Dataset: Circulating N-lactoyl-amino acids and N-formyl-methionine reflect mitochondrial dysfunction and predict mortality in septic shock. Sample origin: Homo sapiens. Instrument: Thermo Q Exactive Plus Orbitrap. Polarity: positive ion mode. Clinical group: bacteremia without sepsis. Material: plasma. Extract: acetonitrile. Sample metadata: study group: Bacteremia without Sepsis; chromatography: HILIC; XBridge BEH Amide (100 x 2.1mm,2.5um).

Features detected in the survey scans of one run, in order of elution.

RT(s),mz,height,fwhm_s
335,208.986,2.6e5,5
335,133.074,2.5e5,6
335,345.901,1.8e5,5
335,247.943,1.4e5,5
336,241.095,4.9e5,5
336,176.882,3.2e5,17
336,203.139,2.7e5,7
336,336.853,2.7e5,15
336,510.741,1.9e5,14
336,572.741,1.6e5,6
336,670.716,1.3e5,15
337,405.079,7.7e5,4
337,276.832,6.9e5,8
337,376.788,6.8e5,7
337,412.764,3.5e5,6
337,114.032,3.4e5,5
337,208.048,3.1e5,8
337,474.765,2.8e5,6
337,102.055,2.2e5,9
337,338.832,1.4e5,9
337,194.118,8.5e4,6
338,232.842,8.7e5,8
338,361.173,7.8e5,5
338,170.093,5.8e5,9
338,178.951,5.0e5,5
338,210.123,4.3e5,5
338,74.060,4.3e5,4
338,316.786,3.7e5,7
338,476.744,2.9e5,6
338,234.840,2.8e5,7
338,414.744,2.8e5,6
338,278.830,2.4e5,8
338,378.786,2.4e5,6
338,201.066,2.1e5,5
338,370.754,2.1e5,5
338,76.076,2.0e5,5
338,576.700,1.6e5,5
338,438.788,1.4e5,5
338,416.742,1.3e5,5
338,118.123,1.3e5,6
338,478.743,1.1e5,5
339,102.091,4.9e5,9
339,103.039,4.1e5,5
339,99.055,9.1e4,8
339,81.045,6.2e4,6
340,118.086,2.5e5,7
340,84.045,2.0e5,5
342,339.038,5.4e5,5
342,414.898,5.2e5,5
342,136.048,5.2e5,6
343,800.951,9.4e5,5
343,410.038,9.3e5,5
343,154.059,7.8e5,5
343,176.041,7.7e5,3
343,492.042,7.6e5,5
343,430.104,6.8e5,7
343,574.045,6.6e5,6
343,505.954,5.8e5,8
343,521.163,2.7e5,7
344,418.989,9.1e5,36
344,776.989,8.3e5,6
344,90.977,7.7e5,36
344,105.004,7.7e5,7
344,710.961,6.3e5,5
344,104.957,5.7e5,5
344,269.045,5.4e5,13
344,874.967,5.3e5,3
344,269.150,4.6e5,10
344,640.939,4.2e5,8
344,821.987,3.9e5,8
344,739.982,3.8e5,9
344,187.024,3.7e5,36
344,104.983,3.0e5,7
345,389.973,8.1e5,6
345,778.033,7.2e5,5
345,78.046,7.0e5,5
345,76.039,6.5e5,6
345,858.030,5.2e5,5
345,104.986,4.8e5,11
345,135.977,4.3e5,5
345,299.984,4.1e5,5
345,616.496,4.1e5,6
345,670.482,4.0e5,5
345,937.504,4.0e5,9
345,104.982,3.8e5,5
345,799.988,3.7e5,6
345,739.501,3.4e5,6
345,137.984,3.2e5,5
346,555.986,9.2e5,5
346,575.495,8.6e5,6
346,391.980,8.6e5,6
346,535.497,8.5e5,6
346,637.989,8.0e5,6
346,776.027,7.9e5,5
346,576.499,7.6e5,6
346,587.476,7.0e5,5
346,473.983,6.8e5,5
346,717.986,6.6e5,5
346,547.477,6.5e5,6
346,744.978,5.9e5,15
346,761.518,5.8e5,18
346,719.991,5.5e5,5
346,657.498,5.1e5,5
346,505.473,4.6e5,5
346,927.029,4.5e5,14
346,751.481,4.3e5,5
346,792.484,4.1e5,3
346,597.512,3.8e5,15
346,881.991,3.5e5,5
346,803.021,3.2e5,8
346,710.479,3.0e5,5
346,106.972,1.8e5,10
347,269.022,7.4e5,37
347,884.522,4.7e5,17
347,546.474,3.5e5,7
347,833.483,2.4e5,5
347,253.974,2.2e5,18
348,855.502,5.9e5,11
348,843.522,5.6e5,11
348,845.024,5.6e5,20
350,937.003,7.2e5,15
350,732.998,4.7e5,11
350,87.218,3.9e5,8
350,925.523,3.7e5,15
350,244.954,3.4e5,34
350,149.019,2.3e5,8
350,681.459,2.1e5,6
351,884.022,9.3e5,14
351,679.515,7.8e5,11
351,949.485,7.6e5,7
351,432.974,7.6e5,20
351,908.484,7.3e5,11
351,814.500,7.0e5,16
351,84.556,6.2e5,11
351,978.004,5.9e5,11
351,514.968,5.5e5,9
351,989.985,5.4e5,20
351,78.107,4.8e5,11
351,582.994,4.4e5,22
351,966.024,3.9e5,9
351,543.981,3.0e5,7
351,768.439,2.8e5,9
351,444.985,2.8e5,9
351,600.018,2.5e5,17
351,96.329,2.0e5,14
351,75.556,1.8e5,13
351,72.220,1.7e5,6
352,568.992,9.4e5,18
352,826.481,7.9e5,17
352,432.981,6.7e5,20
352,500.992,6.7e5,34
352,229.155,4.6e5,5
352,688.960,1.7e5,7
352,190.003,1.5e5,15
353,207.014,7.1e5,7
353,268.971,4.5e5,23
353,436.013,4.4e5,17
353,255.986,3.2e5,16
353,857.020,2.7e5,5
353,569.493,2.6e5,10
354,611.014,8.9e5,6
354,707.020,8.9e5,6
354,441.094,8.5e5,5
354,543.014,8.3e5,6
354,581.993,8.3e5,7
354,529.011,8.0e5,6
354,652.015,7.7e5,5
354,847.064,7.4e5,6
354,789.022,6.6e5,5
354,377.028,6.5e5,3
354,929.067,5.9e5,3
354,459.030,5.5e5,3
354,371.020,4.5e5,5
354,253.015,4.3e5,6
354,722.037,4.2e5,6
354,593.972,4.1e5,9
354,552.972,3.4e5,6
354,268.962,2.4e5,8
354,486.990,2.2e5,11
355,105.028,8.0e5,9
355,540.991,7.4e5,6
355,499.989,7.3e5,6
355,663.996,6.7e5,5
355,269.145,6.4e5,16
355,745.998,5.4e5,6
355,693.017,5.1e5,6
355,734.017,4.9e5,7
355,775.018,4.5e5,8
355,84.556,4.4e5,15
355,187.081,4.1e5,13
355,603.035,4.0e5,7
355,716.977,3.8e5,7
355,510.952,3.7e5,24
355,271.419,3.0e5,17
355,104.408,2.6e5,11
355,87.749,2.5e5,34
355,105.581,2.3e5,26
356,268.975,8.3e5,34
356,75.444,7.5e5,15
356,147.022,7.0e5,37
